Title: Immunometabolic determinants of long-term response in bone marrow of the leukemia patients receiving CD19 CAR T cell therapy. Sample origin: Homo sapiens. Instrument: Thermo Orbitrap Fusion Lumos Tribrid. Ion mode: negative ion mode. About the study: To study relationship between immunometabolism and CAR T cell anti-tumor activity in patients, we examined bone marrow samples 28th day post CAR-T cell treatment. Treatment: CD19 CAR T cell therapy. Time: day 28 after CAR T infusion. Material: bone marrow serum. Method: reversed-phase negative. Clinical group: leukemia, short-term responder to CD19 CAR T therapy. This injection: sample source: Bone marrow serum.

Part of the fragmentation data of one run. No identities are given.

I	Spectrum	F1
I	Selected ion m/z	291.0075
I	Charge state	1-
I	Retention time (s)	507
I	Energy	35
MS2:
62.9883	3.0%
68.9953	11.6%
80.0363	2.9%
92.9951	18.1%
92.9983	5.5%
100.9330	16.6%
108.9900	5.2%
112.9852	3.6%
115.0581	3.1%
116.9951	80.0%
119.1025	3.2%
128.9955	4.8%
130.8662	2.9%
130.9923	3.7%
162.9988	3.7%
166.9918	80.8%
170.8241	3.4%
179.9858	3.0%
182.9865	3.2%
183.0057	2.9%
184.0874	3.4%
184.0972	2.9%
186.9979	100.0%
204.9894	3.9%
207.0039	26.1%
230.9880	3.3%
250.9936	3.9%
270.9988	3.8%

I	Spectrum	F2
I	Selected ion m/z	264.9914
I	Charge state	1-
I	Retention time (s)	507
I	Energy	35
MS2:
68.9953	100.0%
90.9984	1.2%
92.9951	2.1%
96.9594	1.3%
112.9850	63.5%
116.9950	2.1%
118.9934	1.5%
128.9951	4.2%
130.9918	33.8%
132.9899	1.2%
140.9951	2.3%
156.9900	2.8%
161.0013	1.3%
176.9958	2.4%
178.9917	2.2%
194.9879	3.8%
204.9909	1.4%
216.9884	3.0%
219.8441	1.4%

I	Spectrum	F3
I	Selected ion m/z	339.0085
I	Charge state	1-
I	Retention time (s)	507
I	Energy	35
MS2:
68.9953	46.0%
92.9952	20.8%
94.9944	100.0%
102.9483	14.1%
102.9998	10.2%
104.9949	18.2%
108.9901	11.3%
112.9849	65.9%
116.9951	46.1%
127.0006	23.5%
128.9954	34.7%
130.9921	10.1%
132.9899	32.5%
144.9908	57.7%
146.9868	12.0%
152.9959	23.7%
154.9920	18.8%
164.9964	12.1%
166.9917	32.4%
182.9871	12.1%
186.9980	22.1%
194.9865	31.8%
204.9885	13.5%
214.9923	22.4%
232.9836	10.5%
235.0000	10.5%
250.9929	10.6%
278.9877	11.5%

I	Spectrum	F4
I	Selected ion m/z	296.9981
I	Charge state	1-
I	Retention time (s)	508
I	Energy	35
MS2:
68.9953	100.0%
92.9952	3.3%
112.9849	87.5%
116.9950	1.5%
140.9953	1.1%
142.9918	2.1%
162.9981	2.7%

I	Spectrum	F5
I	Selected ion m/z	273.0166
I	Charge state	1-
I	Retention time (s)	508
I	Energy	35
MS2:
59.0134	3.8%
68.9954	2.3%
79.9569	100.0%
80.9647	90.3%
87.0083	2.3%
92.9952	8.2%
104.9954	1.2%
116.9281	1.7%
116.9951	13.5%
119.0108	1.9%
128.9951	7.0%
135.0444	3.0%
140.9955	1.3%
142.9921	2.0%
144.9897	1.3%
149.0012	5.5%
150.0679	27.6%
164.9963	1.7%
166.9915	3.1%
169.0074	11.9%
177.0916	1.2%
185.0009	1.4%
189.0138	3.4%
192.1146	24.2%
193.1225	99.1%
204.9897	2.0%
212.9975	1.7%
232.9835	1.8%

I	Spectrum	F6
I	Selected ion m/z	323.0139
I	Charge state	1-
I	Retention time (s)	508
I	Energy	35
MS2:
68.9953	13.0%
78.9585	5.1%
92.9953	10.4%
94.9943	14.2%
96.9595	5.8%
102.9332	9.1%
109.1494	4.9%
111.0056	5.2%
112.9852	6.4%
116.9954	4.8%
128.9952	23.1%
140.9952	8.1%
142.9918	6.9%
146.9606	15.2%
154.9916	11.4%
166.9918	11.7%
169.0078	5.9%
170.9870	5.1%
174.9557	10.7%
178.9917	100.0%
192.9889	20.2%
194.9870	8.5%
198.9980	64.4%
219.0043	21.2%
222.9812	6.3%
239.0102	10.3%
242.9870	8.2%
282.9815	5.5%

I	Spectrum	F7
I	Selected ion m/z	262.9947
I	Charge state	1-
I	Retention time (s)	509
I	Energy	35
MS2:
55.0357	12.4%
55.0372	12.5%
68.9954	16.9%
73.0932	11.8%
80.9743	22.0%
88.9450	17.4%
92.0462	11.8%
92.9953	40.8%
94.9935	13.7%
104.9283	84.4%
111.0044	17.5%
114.8943	12.0%
116.9951	70.0%
122.8963	13.5%
128.9951	100.0%
132.9901	16.4%
135.0052	15.1%
154.9924	13.1%
156.9898	31.3%
158.1508	11.2%
159.0054	14.8%
166.9919	46.8%
178.9915	24.9%
189.1154	12.6%
194.9867	53.7%
222.9813	26.3%
242.9875	20.7%
262.9938	18.7%

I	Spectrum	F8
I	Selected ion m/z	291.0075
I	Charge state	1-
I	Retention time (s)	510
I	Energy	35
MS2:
68.9952	10.8%
92.9952	17.5%
94.9937	3.4%
97.0973	3.6%
100.9330	19.3%
112.9851	3.6%
116.9951	87.9%
128.9954	4.3%
130.9920	4.1%
154.9919	6.4%
166.9917	82.1%
182.9872	3.8%
184.1079	3.1%
186.9979	100.0%
202.9928	6.1%
207.0040	23.6%
271.7810	3.5%

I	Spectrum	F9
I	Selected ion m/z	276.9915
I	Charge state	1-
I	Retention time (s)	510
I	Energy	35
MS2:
47.9647	3.6%
55.0211	3.4%
68.9955	6.1%
77.8827	3.4%
92.9951	12.8%
99.8506	3.9%
104.9951	5.3%
116.9953	8.0%
128.9958	5.0%
134.0371	3.4%
140.9951	10.5%
142.9923	4.7%
152.9955	5.3%
187.8807	3.7%
188.9961	6.2%
192.9885	100.0%
212.9949	6.7%
216.8085	3.5%
216.9917	3.7%
276.9895	5.1%

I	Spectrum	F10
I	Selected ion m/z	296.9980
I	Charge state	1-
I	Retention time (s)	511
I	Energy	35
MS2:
68.9953	100.0%
70.9934	2.8%
80.9953	6.3%
92.9951	14.9%
94.9942	6.0%
96.9595	2.4%
108.9901	3.3%
112.9848	87.8%
116.9280	2.5%
116.9949	5.2%
118.9921	2.9%
132.9901	4.5%
140.9952	4.4%
142.9918	5.6%
144.9908	17.3%
152.9951	4.1%
153.0154	2.5%
168.9899	3.3%
169.0078	2.5%
173.0014	3.1%
183.0107	2.4%
188.9960	6.7%
193.0077	2.8%
216.9905	4.8%
256.9833	3.8%
276.9896	2.1%
277.0092	2.5%
279.7512	2.3%

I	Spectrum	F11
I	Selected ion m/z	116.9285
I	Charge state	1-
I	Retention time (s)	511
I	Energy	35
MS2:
66.9985	1.3%
73.0290	2.7%
99.9252	100.0%
116.9279	56.5%

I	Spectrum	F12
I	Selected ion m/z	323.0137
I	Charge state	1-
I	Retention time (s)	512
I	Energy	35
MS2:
68.9953	7.0%
92.9952	14.0%
94.9943	5.6%
102.9329	14.9%
104.9953	5.6%
108.9901	6.6%
111.0057	5.5%
116.9953	8.0%
128.9952	18.2%
140.8867	6.3%
142.9920	6.7%
146.9604	12.6%
152.9963	5.7%
154.9920	6.8%
166.9919	10.2%
170.9870	5.3%
174.9554	11.3%
176.9958	5.3%
178.9917	100.0%
192.9887	11.2%
194.9864	11.0%
198.9979	69.6%
214.9921	5.2%
216.9885	8.4%
219.0042	30.1%
222.9810	7.8%
239.0107	5.0%
262.9938	5.6%

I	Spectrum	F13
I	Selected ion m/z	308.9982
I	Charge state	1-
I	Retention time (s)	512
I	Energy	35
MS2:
63.9387	6.4%
68.9462	5.9%
68.9954	13.5%
92.9953	15.3%
96.9592	6.6%
104.9531	6.4%
116.9148	7.0%
116.9467	7.7%
116.9952	17.8%
128.9957	9.8%
130.9921	13.4%
130.9978	6.1%
132.9899	6.7%
152.9957	9.7%
154.9919	15.3%
182.9868	7.8%
192.9886	6.2%
200.9960	14.0%
204.9884	100.0%
224.9950	32.7%
258.8813	5.9%

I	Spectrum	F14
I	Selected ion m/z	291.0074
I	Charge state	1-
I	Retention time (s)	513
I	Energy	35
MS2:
62.9884	3.0%
68.9953	10.0%
87.0083	2.6%
92.9952	15.2%
94.9944	7.1%
100.9330	15.8%
108.9904	4.0%
109.0482	2.5%
111.0057	2.8%
112.9850	3.3%
115.0244	2.7%
116.9951	73.3%
128.9955	3.0%
154.9917	4.2%
162.9984	3.2%
164.9957	3.0%
166.9917	80.4%
176.0897	2.6%
182.9864	3.5%
186.9979	100.0%
202.9921	5.0%
204.9881	3.7%
206.2507	2.9%
207.0039	26.3%
230.9870	6.5%

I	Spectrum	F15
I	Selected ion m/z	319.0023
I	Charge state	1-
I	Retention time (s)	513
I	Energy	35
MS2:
68.9953	32.0%
92.9952	40.5%
94.9942	30.5%
99.9253	15.9%
108.9901	18.5%
112.9850	32.1%
116.9951	76.0%
120.9902	19.5%
128.9951	82.5%
132.9899	27.7%
136.8938	35.1%
144.9899	16.7%
149.0010	13.5%
154.9919	22.4%
155.0106	45.3%
164.9962	17.3%
166.9917	84.0%
169.0076	16.5%
175.0166	33.6%
182.9866	18.8%
186.9983	22.9%
190.9918	14.0%
194.9865	100.0%
198.9999	14.7%
202.9927	16.3%
214.9928	53.4%
218.9864	13.9%
234.9986	16.6%

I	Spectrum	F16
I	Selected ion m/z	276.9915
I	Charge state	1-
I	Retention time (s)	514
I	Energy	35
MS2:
57.0491	3.3%
62.9884	4.0%
64.9891	3.3%
66.0165	3.6%
68.9953	10.7%
79.8881	3.4%
92.9952	12.4%
104.9955	4.4%
111.0056	9.6%
111.8460	3.5%
116.9953	7.9%
121.0291	3.6%
123.0047	5.1%
127.1124	3.9%
132.9901	4.3%
136.9846	5.4%
140.9951	13.1%
142.9921	6.5%
161.0017	7.6%
162.9981	6.0%
168.9898	5.3%
188.9959	7.2%
192.0322	3.8%
192.9884	100.0%
212.9951	7.1%
216.9902	5.5%
222.0637	3.5%
226.0281	4.1%

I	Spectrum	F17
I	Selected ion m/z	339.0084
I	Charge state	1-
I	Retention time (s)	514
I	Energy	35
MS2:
68.9953	72.1%
70.9935	15.2%
92.9951	53.0%
94.9943	100.0%
96.9595	16.9%
102.9482	27.0%
104.9950	21.3%
112.9849	77.5%
116.9951	83.5%
120.9899	23.7%
128.9957	45.7%
130.9920	15.1%
132.9899	36.6%
142.9919	20.8%
144.9904	32.3%
146.9870	15.1%
152.9960	25.2%
154.9917	30.6%
164.9961	25.7%
166.9917	58.0%
182.9865	33.2%
186.9982	19.3%
194.9868	40.0%
202.9919	14.6%
204.9883	23.2%
214.9926	35.5%
230.9871	20.5%
250.9929	18.4%

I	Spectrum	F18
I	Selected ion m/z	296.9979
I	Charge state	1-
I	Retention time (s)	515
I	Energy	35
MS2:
57.0342	5.3%
68.9953	97.1%
80.9954	4.1%
92.9952	43.5%
94.9944	79.2%
104.9953	4.6%
106.1305	4.1%
108.9902	6.9%
112.9849	100.0%
116.9950	16.0%
120.9899	12.6%
128.9959	6.3%
130.9920	8.7%
132.9901	8.7%
140.9954	9.4%
142.9917	28.1%
144.9909	24.2%
146.9869	6.3%
149.0092	5.0%
152.9950	4.4%
161.0009	7.7%
162.9982	12.3%
173.0013	8.4%
188.9962	6.0%
216.9914	4.8%
226.9931	4.5%
228.9894	5.2%
264.2856	4.8%

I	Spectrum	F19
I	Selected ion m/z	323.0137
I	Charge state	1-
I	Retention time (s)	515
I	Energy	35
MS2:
68.9954	9.6%
92.9952	12.2%
94.9946	8.5%
102.9330	10.9%
111.0056	4.7%
112.9849	8.6%
116.9951	6.8%
128.9953	21.3%
140.9956	6.0%
146.9605	17.7%
146.9868	5.6%
149.0015	5.4%
154.9921	10.1%
166.9921	10.2%
169.0074	7.3%
174.9553	12.7%
178.9917	100.0%
192.9887	10.4%
194.9864	7.4%
195.0054	5.0%
198.9979	83.8%
214.9921	11.4%
216.9889	6.6%
219.0040	24.6%
222.9820	5.7%
234.9995	4.7%
239.0095	6.3%
262.9934	6.8%

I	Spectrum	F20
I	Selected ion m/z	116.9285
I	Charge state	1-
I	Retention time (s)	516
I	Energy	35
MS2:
73.0290	2.8%
99.9252	100.0%
116.9279	58.4%

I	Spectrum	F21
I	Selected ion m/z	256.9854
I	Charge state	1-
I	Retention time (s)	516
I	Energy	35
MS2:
57.0342	4.6%
59.0135	4.4%
68.9953	7.2%
87.0083	8.2%
92.9952	100.0%
96.9901	4.4%
102.9993	7.4%
104.9951	18.5%
108.9901	88.2%
116.9278	25.9%
120.9901	5.0%
128.9954	4.2%
130.9919	18.1%
132.9902	4.7%
138.9643	5.6%
140.9951	11.7%
142.9918	33.8%
152.9963	4.8%
158.9868	7.7%
170.9867	18.1%
173.0018	4.0%
180.9884	4.6%
182.9537	4.0%
188.9964	6.1%
192.9884	11.9%
216.9898	8.7%
236.9796	4.6%
256.9839	6.9%

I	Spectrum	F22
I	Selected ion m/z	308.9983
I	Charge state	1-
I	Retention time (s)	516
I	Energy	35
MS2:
52.9919	5.4%
68.9953	16.3%
68.9975	5.1%
92.9952	11.7%
96.9596	7.5%
104.9954	7.7%
112.9854	12.1%
116.9951	15.2%
124.0647	6.7%
128.9959	7.2%
130.9920	11.9%
132.9901	6.8%
149.0023	8.4%
152.9951	10.6%
154.9918	15.9%
156.9897	9.1%
161.0011	7.0%
173.0014	11.0%
182.9867	8.6%
200.9960	10.3%
204.9883	100.0%
207.1027	6.6%
224.9949	30.4%
248.9966	7.1%
294.1775	5.8%

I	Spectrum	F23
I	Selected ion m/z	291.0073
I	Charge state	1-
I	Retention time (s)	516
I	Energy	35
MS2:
67.9732	3.2%
68.0012	3.0%
68.9953	12.3%
68.9974	3.1%
75.0047	5.0%
92.9953	16.4%
94.9063	4.2%
100.9330	16.2%
104.9954	4.5%
108.9903	4.9%
112.9850	3.6%
116.9951	77.7%
120.9904	3.8%
128.9954	4.8%
140.9952	3.9%
154.9918	6.6%
166.9917	81.8%
182.9871	6.3%
183.0057	4.4%
184.9223	3.5%
186.9980	100.0%
202.9921	5.1%
204.9884	4.5%
207.0040	25.3%
231.0078	4.4%

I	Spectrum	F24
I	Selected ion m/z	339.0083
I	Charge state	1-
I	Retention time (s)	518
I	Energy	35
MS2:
68.9953	67.1%
92.9952	44.6%
94.9942	69.2%
96.9595	21.1%
102.9480	28.3%
104.9951	17.3%
108.9900	20.8%
112.9849	66.7%
116.9950	100.0%
120.9901	20.7%
127.0004	24.5%
128.9957	40.4%
132.9900	24.0%
135.0054	19.0%
144.9901	42.7%
152.9958	25.6%
154.9917	37.4%
158.9867	15.2%
164.9959	26.7%
166.9916	50.5%
170.9866	20.2%
182.9866	30.4%
186.9981	21.8%
194.9865	33.6%
204.9883	22.1%
214.9926	31.8%
278.9886	15.4%
298.9941	18.3%

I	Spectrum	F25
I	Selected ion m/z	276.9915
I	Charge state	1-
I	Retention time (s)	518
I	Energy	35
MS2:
57.0685	3.7%
68.9953	12.7%
70.9935	5.1%
81.0733	4.0%
92.9952	21.0%
94.9934	6.0%
111.0056	12.2%
116.9954	8.0%
127.1118	5.1%
128.0792	4.2%
135.9940	4.5%
140.9950	24.0%
142.9922	8.3%
144.9899	4.8%
161.0012	7.2%
162.9982	15.7%
168.9894	12.1%
173.0013	5.7%
188.9961	10.8%
192.9884	100.0%
212.9947	7.6%
216.9904	9.8%
236.9974	8.0%
266.1500	4.0%

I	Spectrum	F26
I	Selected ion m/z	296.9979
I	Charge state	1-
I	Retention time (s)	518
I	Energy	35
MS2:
68.9953	100.0%
92.9952	18.4%
94.9942	2.7%
104.9952	1.6%
108.9900	2.5%
112.9849	84.7%
116.9278	1.9%
116.9951	5.0%
120.9902	1.7%
126.9998	1.8%
128.9955	2.6%
132.9902	3.3%
140.9951	4.5%
142.9918	13.4%
144.9908	1.6%
152.9958	2.1%
153.0152	1.7%
161.0013	1.8%
162.9980	54.0%
173.0010	2.9%
183.0113	1.8%
188.9962	2.3%
216.9907	1.4%
226.9943	3.7%
228.9888	2.8%
246.1584	1.2%
247.2547	1.3%
249.2339	1.4%

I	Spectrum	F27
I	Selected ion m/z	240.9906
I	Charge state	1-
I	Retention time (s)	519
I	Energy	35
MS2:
57.0341	1.1%
68.9953	8.4%
79.9569	1.9%
87.0084	1.6%
92.9952	6.8%
104.9951	7.3%
108.9900	4.2%
116.9951	5.6%
123.9934	1.8%
126.1593	1.1%
132.9900	1.5%
137.0014	2.6%
144.9900	1.2%
150.9149	1.4%
152.9952	3.1%
154.9918	100.0%
192.9884	14.9%
200.9957	1.8%
220.9834	13.0%
240.9900	2.3%

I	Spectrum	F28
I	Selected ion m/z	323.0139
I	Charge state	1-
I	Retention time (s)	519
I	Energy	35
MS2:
68.9953	20.4%
68.9975	6.5%
92.9952	22.7%
92.9983	7.2%
94.9942	8.8%
102.9329	14.3%
112.9850	14.0%
116.9951	12.6%
118.9655	6.9%
120.9900	6.3%
128.9952	20.2%
132.9904	6.0%
142.9922	5.8%
146.9604	13.9%
149.0013	6.9%
154.9921	7.5%
166.9917	11.1%
169.0074	13.0%
174.9552	8.3%
178.9917	100.0%
192.9893	8.3%
198.9979	75.9%
214.9928	8.6%
216.9890	8.3%
219.0042	40.8%
222.9823	8.3%
239.0102	7.5%
242.9879	9.1%

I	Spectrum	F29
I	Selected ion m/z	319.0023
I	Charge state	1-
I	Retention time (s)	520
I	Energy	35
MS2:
68.9953	37.0%
78.9585	24.3%
92.9952	36.0%
94.9941	13.0%
96.9691	16.0%
108.9901	18.0%
112.9848	30.4%
116.9951	100.0%
128.9952	69.9%
135.0049	14.1%
136.8939	22.1%
142.9921	14.5%
144.9901	22.4%
149.0014	13.1%
154.9918	18.4%
155.0105	38.8%
164.9959	18.3%
166.9918	75.3%
170.9871	14.7%
171.0061	12.2%
175.0170	27.4%
182.9867	25.0%
186.9979	18.4%
190.9917	26.5%
194.9865	59.2%
214.9926	69.2%
230.9864	13.6%
238.9932	17.0%

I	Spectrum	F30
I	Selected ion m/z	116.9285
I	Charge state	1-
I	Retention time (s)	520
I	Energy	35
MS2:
66.9985	1.2%
73.0290	2.5%
99.9252	100.0%
116.9278	59.4%

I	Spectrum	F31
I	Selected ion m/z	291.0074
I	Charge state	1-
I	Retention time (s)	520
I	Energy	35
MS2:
68.9953	10.4%
70.9936	3.9%
92.9952	23.4%
94.9936	4.8%
100.9330	15.4%
104.9955	4.0%
107.8796	3.2%
108.9900	14.7%
112.9853	4.4%
116.9951	84.9%
120.9900	3.9%
128.9960	6.5%
132.9901	4.9%
144.9902	3.8%
152.9957	3.2%
154.9918	18.1%
159.0058	3.3%
164.9958	4.6%
166.9917	78.1%
174.9981	20.6%
182.9865	9.7%
186.9979	100.0%
194.9866	4.2%
202.9922	5.0%
204.9886	8.0%
207.0041	17.9%
230.9874	9.2%
291.0080	3.7%

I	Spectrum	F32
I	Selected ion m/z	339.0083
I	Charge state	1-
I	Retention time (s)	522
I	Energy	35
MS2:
68.9953	66.4%
92.9952	58.6%
94.9941	52.8%
102.9482	32.0%
108.9901	36.9%
112.9849	100.0%
116.9952	97.5%
128.9957	49.5%
132.9901	27.6%
142.9917	29.5%
144.9900	53.2%
146.9868	32.5%
152.9958	25.8%
154.9918	30.5%
164.9959	36.8%
166.9918	61.6%
170.9868	31.8%
171.0061	23.3%
182.9867	58.7%
186.9979	31.1%
194.9866	45.3%
202.9921	31.9%
204.9883	27.4%
214.9927	40.8%
230.9868	29.5%
232.9834	23.3%
250.9934	21.5%
280.9840	21.5%

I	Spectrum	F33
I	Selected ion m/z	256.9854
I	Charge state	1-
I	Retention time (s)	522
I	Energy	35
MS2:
92.9952	100.0%
104.9951	1.1%
116.9279	1.9%
140.9960	7.5%
142.9918	3.8%
170.9867	1.8%
208.9833	3.0%
236.9780	2.0%

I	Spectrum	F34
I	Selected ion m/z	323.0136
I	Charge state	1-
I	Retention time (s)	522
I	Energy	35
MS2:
68.9953	19.7%
92.9952	25.1%
94.9940	9.8%
99.9252	5.8%
102.9329	9.6%
104.9953	6.8%
112.9850	13.7%
116.9950	10.0%
118.9658	6.3%
128.9952	22.6%
142.9919	9.0%
146.9604	19.8%
149.0014	7.7%
152.9962	7.9%
154.9921	8.2%
166.9917	13.1%
169.0073	8.4%
170.9867	6.8%
174.9552	11.6%
178.9917	100.0%
192.9890	9.1%
194.9864	13.7%
198.9979	75.7%
216.9886	9.4%
219.0042	36.3%
222.9812	7.1%
242.9875	6.7%
262.9931	8.9%

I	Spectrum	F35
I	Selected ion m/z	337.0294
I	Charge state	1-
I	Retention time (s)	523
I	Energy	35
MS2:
68.9953	17.0%
78.9585	50.9%
92.9951	10.6%
96.9690	100.0%
108.9900	8.2%
111.0060	6.8%
112.9849	16.1%
116.9951	26.4%
128.9957	7.7%
132.9900	8.6%
140.9952	6.3%
152.9953	20.2%
154.9916	8.9%
166.9917	20.3%
173.0010	42.1%
182.9866	8.0%
185.0020	6.0%
186.9982	7.6%
190.9919	8.2%
193.0073	43.6%
204.9883	14.9%
209.0022	6.8%
213.0133	24.2%
228.9891	10.9%
232.9836	12.6%
233.0201	7.3%
236.9969	6.4%
256.9836	9.9%

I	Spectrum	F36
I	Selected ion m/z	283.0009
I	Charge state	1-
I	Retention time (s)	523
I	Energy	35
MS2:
68.9953	100.0%
86.9883	5.0%
92.9952	7.8%
93.0150	3.4%
94.9936	4.4%
104.9953	3.2%
108.9900	7.5%
112.9849	64.0%
116.9950	20.9%
118.9920	23.0%
128.9951	27.0%
132.9900	9.0%
137.0011	3.9%
147.0057	4.1%
156.9901	10.0%
159.0056	5.5%
163.1335	2.9%
166.9917	13.3%
176.9957	3.3%
178.9919	17.5%
179.0115	5.1%
194.9866	19.6%
214.9923	7.1%
216.9885	4.6%
222.9814	10.1%
242.9875	7.2%
259.0194	3.0%
262.9944	5.4%

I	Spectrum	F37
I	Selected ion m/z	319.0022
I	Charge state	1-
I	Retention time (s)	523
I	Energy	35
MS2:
68.9953	33.4%
78.9586	41.0%
92.9952	40.3%
94.9944	16.3%
96.9690	29.1%
108.9900	24.1%
112.9849	26.5%
116.9951	100.0%
128.9952	50.6%
132.9901	19.4%
136.8938	16.7%
144.9899	17.2%
154.9917	17.9%
155.0106	31.4%
164.9961	20.5%
166.9917	86.2%
170.9868	21.1%
175.0171	17.3%
182.9866	27.4%
186.9980	19.7%
190.9920	20.8%
194.9866	70.9%
204.9884	28.1%
214.9927	54.0%
218.9865	23.1%
232.9837	15.6%
234.9987	19.7%
238.9919	15.8%

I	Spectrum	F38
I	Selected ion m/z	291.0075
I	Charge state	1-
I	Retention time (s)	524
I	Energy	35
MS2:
68.9953	16.2%
92.9952	32.2%
92.9983	7.2%
100.9330	22.3%
108.9900	45.0%
116.9951	86.5%
118.9920	5.3%
125.0896	4.3%
128.9961	9.8%
132.9903	5.2%
135.0049	5.8%
140.9952	4.5%
142.9919	5.2%
152.9964	5.5%
154.9917	22.3%
162.9995	4.9%
166.9917	88.5%
174.9983	4.4%
182.9870	9.4%
186.9979	100.0%
194.9860	5.0%
202.9920	13.7%
203.0113	4.4%
204.9883	18.4%
207.0040	20.2%
230.9870	11.9%
250.9931	5.3%
270.9997	4.5%

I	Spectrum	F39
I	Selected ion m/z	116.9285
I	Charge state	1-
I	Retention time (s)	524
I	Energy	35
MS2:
73.0290	2.3%
99.9252	100.0%
116.9279	57.8%

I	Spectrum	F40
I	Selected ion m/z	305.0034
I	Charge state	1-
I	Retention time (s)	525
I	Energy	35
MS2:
68.9953	12.6%
92.9952	18.5%
104.9951	15.3%
108.9901	20.4%
116.9951	26.2%
128.9951	36.9%
132.9901	6.9%
140.9951	29.1%
146.9607	6.9%
149.0016	8.7%
154.9918	61.7%
161.0013	35.7%
166.9919	9.4%
176.9961	10.5%
178.9918	100.0%
181.0073	38.3%
192.9890	8.8%
194.9866	7.5%
197.0021	8.1%
198.9977	15.8%
201.0138	9.9%
204.9911	8.3%
216.9883	66.7%
220.9837	7.0%
224.9964	9.3%
244.9833	56.2%
264.9893	26.9%
284.9965	8.6%

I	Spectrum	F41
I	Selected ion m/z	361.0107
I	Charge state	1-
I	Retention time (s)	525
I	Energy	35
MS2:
68.9953	76.6%
92.9952	34.2%
94.9944	27.9%
112.9850	100.0%
116.9951	13.9%
128.9961	5.6%
140.9952	6.3%
142.9919	6.9%
144.9905	15.8%
145.0081	4.6%
164.9959	7.1%
166.9918	14.9%
176.9968	11.6%
178.9921	5.0%
182.9866	7.4%
185.0016	5.2%
186.9978	8.4%
188.9966	5.1%
193.0077	4.6%
194.9868	5.3%
204.9892	6.7%
212.9963	5.1%
216.9891	9.9%
232.9835	6.5%
236.9958	6.6%
252.9891	7.0%
260.9781	7.1%
280.9835	4.8%

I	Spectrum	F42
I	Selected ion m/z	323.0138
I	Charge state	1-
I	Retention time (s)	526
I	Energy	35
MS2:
68.9953	11.5%
92.9952	23.0%
94.9944	10.2%
102.9328	8.6%
104.9952	9.3%
108.9901	6.9%
112.9850	8.0%
116.9951	14.4%
128.9953	17.6%
130.9919	6.9%
132.9902	7.5%
142.9920	6.7%
146.9604	11.5%
154.9919	6.9%
166.9917	17.0%
169.0073	7.9%
170.9868	7.8%
174.9552	9.4%
176.9960	6.8%
178.9917	100.0%
194.9866	11.8%
198.9978	62.7%
214.9928	8.7%
216.9883	15.1%
219.0040	31.1%
222.9811	7.0%
239.0100	8.6%
242.9872	8.4%

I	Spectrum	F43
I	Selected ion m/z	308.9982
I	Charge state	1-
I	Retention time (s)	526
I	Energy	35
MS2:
59.0135	3.1%
68.9953	12.6%
78.9586	3.6%
88.0112	3.2%
92.9952	12.0%
104.9954	6.1%
108.9899	3.9%
112.9852	6.2%
116.9951	10.8%
120.9902	4.6%
124.9851	3.0%
128.9958	5.2%
132.9898	5.5%
135.0059	3.4%
152.9952	4.4%
154.9918	16.1%
164.9951	3.3%
167.0860	4.0%
173.0012	4.9%
174.8316	3.1%
182.9871	4.3%
200.9960	6.0%
204.9883	100.0%
221.0027	3.9%
224.9945	22.8%
228.9904	6.2%
240.9889	5.3%
248.9966	4.3%

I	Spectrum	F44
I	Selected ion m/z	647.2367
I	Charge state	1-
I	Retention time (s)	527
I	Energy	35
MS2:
99.0446	1.8%
116.9281	2.9%
134.0605	3.6%
146.0605	2.5%
160.0635	9.6%
176.0708	1.8%
188.0710	2.5%
189.0787	14.7%
203.0815	9.9%
231.0766	2.4%
237.1030	2.4%
238.1095	3.5%
239.1180	3.7%
242.1051	3.3%
252.1261	2.0%
253.1338	32.4%
265.0972	1.9%
270.0998	9.4%
271.1069	2.1%
279.1126	4.2%
280.1207	14.6%
281.1284	6.8%
293.1652	2.0%
309.1239	1.8%
309.1602	11.7%
319.1446	11.4%
337.1550	100.0%
381.1445	8.0%

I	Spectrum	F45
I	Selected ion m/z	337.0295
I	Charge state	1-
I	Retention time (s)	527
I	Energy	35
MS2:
68.9953	40.1%
78.9586	47.8%
92.9952	30.1%
94.9939	17.6%
96.9691	100.0%
104.9951	27.8%
108.9901	30.5%
112.9849	36.5%
116.9951	81.4%
132.9900	52.2%
140.9951	26.7%
152.9954	35.5%
154.9917	39.6%
160.9849	16.7%
166.9918	40.6%
173.0011	93.8%
182.9866	28.4%
188.9962	18.6%
190.9915	22.5%
193.0073	90.5%
204.9884	22.8%
213.0135	52.5%
220.9834	17.5%
228.9886	33.6%
232.9832	31.3%
236.9967	17.2%
256.9835	34.5%
276.9898	27.8%

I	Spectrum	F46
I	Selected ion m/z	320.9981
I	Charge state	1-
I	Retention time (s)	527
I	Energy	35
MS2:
68.9954	8.9%
78.9586	100.0%
92.9952	15.5%
96.9691	42.2%
102.9995	6.6%
104.9952	6.9%
116.9279	9.8%
116.9951	40.5%
128.9952	9.7%
132.9900	11.7%
138.8901	5.3%
142.9919	7.4%
144.9900	15.5%
154.9919	6.8%
157.0074	4.8%
164.9957	9.5%
166.9917	16.5%
170.9868	14.9%
182.9866	7.2%
185.0016	5.1%
194.9865	6.3%
197.0022	5.0%
204.9884	7.0%
210.9814	5.5%
216.9883	20.5%
232.9833	10.2%
236.9947	4.9%
252.9899	5.9%

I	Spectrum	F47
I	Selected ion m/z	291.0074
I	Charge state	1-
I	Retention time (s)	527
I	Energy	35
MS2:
56.0751	3.7%
62.9885	8.4%
68.9954	9.7%
79.9569	5.2%
92.9952	47.4%
100.9330	26.3%
108.9900	25.0%
116.9951	97.8%
118.9924	3.7%
128.9957	8.2%
132.9899	6.0%
142.9919	9.7%
154.9918	21.6%
156.9900	5.3%
159.0058	4.7%
164.9956	7.5%
166.9917	80.6%
182.9866	15.1%
183.0055	5.3%
186.9979	100.0%
202.9912	7.6%
204.9883	21.9%
207.0040	19.1%
227.0099	4.4%
230.9872	11.4%
231.0082	4.7%
250.9935	5.2%
277.7951	3.9%

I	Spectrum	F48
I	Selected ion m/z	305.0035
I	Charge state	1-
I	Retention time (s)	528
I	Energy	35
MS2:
68.9953	15.7%
92.9952	19.6%
104.9952	14.7%
108.9901	24.5%
112.9851	9.3%
116.9951	22.8%
128.9951	22.0%
130.9919	7.7%
132.9900	11.7%
136.9848	8.0%
140.9951	24.8%
146.9603	10.4%
154.9918	76.4%
161.0011	29.6%
166.9915	16.1%
176.9961	11.3%
178.9917	100.0%
181.0074	36.7%
192.9891	8.1%
194.9862	9.3%
198.9990	7.1%
201.0136	17.4%
216.9883	74.3%
220.9834	14.6%
224.9960	8.6%
244.9832	42.5%
264.9894	24.2%
284.9965	7.4%

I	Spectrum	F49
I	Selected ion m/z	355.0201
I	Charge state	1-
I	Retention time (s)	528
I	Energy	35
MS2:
59.0134	10.0%
68.9953	23.2%
92.9952	20.0%
108.9900	12.8%
112.9849	25.6%
116.9280	9.0%
116.9951	14.3%
128.9961	16.1%
140.9951	18.5%
154.9921	9.8%
161.0012	10.6%
174.8629	10.9%
175.8609	9.1%
178.9917	13.9%
188.9964	9.0%
190.9917	80.9%
202.9923	13.0%
204.9884	22.2%
206.9867	14.8%
210.9977	100.0%
226.9923	13.4%
231.0040	64.5%
234.9816	10.4%
246.9980	9.4%
251.0102	22.5%
254.9874	13.7%
266.9867	10.0%
274.9934	10.3%

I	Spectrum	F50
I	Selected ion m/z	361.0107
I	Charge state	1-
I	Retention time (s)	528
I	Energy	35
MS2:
68.9953	70.7%
92.9952	23.2%
94.9944	33.7%
112.9849	100.0%
116.9952	14.3%
128.9959	7.6%
130.9918	26.8%
132.9900	7.6%
140.9950	7.9%
144.9906	21.2%
145.0079	6.7%
164.9957	9.3%
166.9916	12.0%
168.9908	6.2%
176.9964	10.2%
178.9919	9.0%
180.9884	9.3%
182.9865	8.8%
185.0015	6.3%
186.9981	8.0%
188.9963	7.3%
209.0026	9.2%
213.0135	6.5%
216.9885	12.6%
236.9967	8.6%
252.9885	9.3%
280.9840	6.5%
300.9906	7.1%

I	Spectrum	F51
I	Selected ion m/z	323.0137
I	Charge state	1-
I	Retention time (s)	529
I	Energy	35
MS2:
68.9953	25.1%
92.9952	34.4%
102.9330	9.9%
104.9952	8.5%
108.9900	18.5%
112.9850	22.2%
116.9952	16.8%
120.9900	9.4%
128.9952	21.6%
146.9604	15.7%
152.9962	8.2%
154.9921	11.9%
156.9903	8.7%
166.9918	25.2%
174.9554	10.6%
176.9965	7.8%
178.9918	100.0%
192.9888	12.0%
194.9866	17.7%
198.9978	86.3%
214.9924	12.5%
216.9884	33.7%
219.0040	42.1%
222.9814	9.6%
239.0099	10.1%
242.9871	14.6%
262.9935	12.0%
282.9800	11.9%
